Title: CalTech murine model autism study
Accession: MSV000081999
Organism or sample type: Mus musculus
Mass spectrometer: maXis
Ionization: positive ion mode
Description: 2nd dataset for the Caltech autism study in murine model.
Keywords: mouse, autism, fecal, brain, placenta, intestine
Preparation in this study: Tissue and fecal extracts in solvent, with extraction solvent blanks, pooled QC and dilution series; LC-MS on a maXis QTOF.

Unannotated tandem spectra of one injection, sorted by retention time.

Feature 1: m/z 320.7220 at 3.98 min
strong (>30%): 143.1151 171.1110 244.1678 129.1037 320.7206
medium (5-30%): 226.1530 319.1685 199.1742 234.1665 124.0724 209.1028 144.1206 319.1154 246.9815 221.0103 98.0929 102.0955 166.0837

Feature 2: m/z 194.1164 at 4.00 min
strong (>30%): 194.1193 120.0779
medium (5-30%): 151.1134 135.0442 148.0743 177.0743 151.9337 133.0847 74.9308 121.0823 167.0297 152.9666 143.0332 149.0387 153.0235 176.0702 152.0000 162.9486

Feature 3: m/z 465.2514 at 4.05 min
strong (>30%): 465.2456 379.2319 244.1644 187.1086 147.1109 444.2787 127.0518 84.0807 226.1158
medium (5-30%): 445.2756 215.1027 173.0544 120.0794 379.7241 450.7444 145.0620 86.0937 217.0821

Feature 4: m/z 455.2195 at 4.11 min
strong (>30%): 116.0702 86.0978 455.2177 120.0816 397.6873
medium (5-30%): 451.2105 374.8647 398.1982 284.1503 126.0551 452.8697 130.0460 201.1319 169.1289 129.1049 209.1752 183.1177 130.1048

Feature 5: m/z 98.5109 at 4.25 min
strong (>30%): 87.0023 77.9996

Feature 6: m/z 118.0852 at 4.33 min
strong (>30%): 118.0836
medium (5-30%): 108.0053 115.0536 106.0153

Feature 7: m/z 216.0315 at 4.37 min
strong (>30%): 169.9859 216.0291 187.9976 170.0273
medium (5-30%): 114.0018 173.9846 170.9958 174.9759 191.9638 150.9522 113.1097 146.0607 158.0072 179.0616 185.0490 130.0874 131.0006 129.1059

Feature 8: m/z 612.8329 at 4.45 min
strong (>30%): 612.8307
medium (5-30%): 86.0946 610.5694 120.0825 129.1024 148.0644 611.2661 248.1201 170.0746 557.9095 610.2725 514.3009 605.3126 144.0742 305.0709 397.2118 546.2236 155.0813

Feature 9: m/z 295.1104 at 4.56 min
strong (>30%): 120.0790 166.0874 192.1021 85.0095 129.0668 192.0598
medium (5-30%): 256.7143 277.0857 190.0089 187.9818 102.0553 174.1311 151.1122 177.0214 250.1152 231.9619 259.0841 84.9532

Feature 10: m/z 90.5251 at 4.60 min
strong (>30%): 87.0025 77.9980
medium (5-30%): 82.9970 88.0217

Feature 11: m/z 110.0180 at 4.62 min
strong (>30%): 87.0024 77.9981
medium (5-30%): 82.9944 99.0104 77.0013 99.9443 87.9639 82.0734 97.9517

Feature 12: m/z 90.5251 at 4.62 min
strong (>30%): 87.0031
medium (5-30%): 77.9986 79.0169 88.0216 83.9932 82.9758
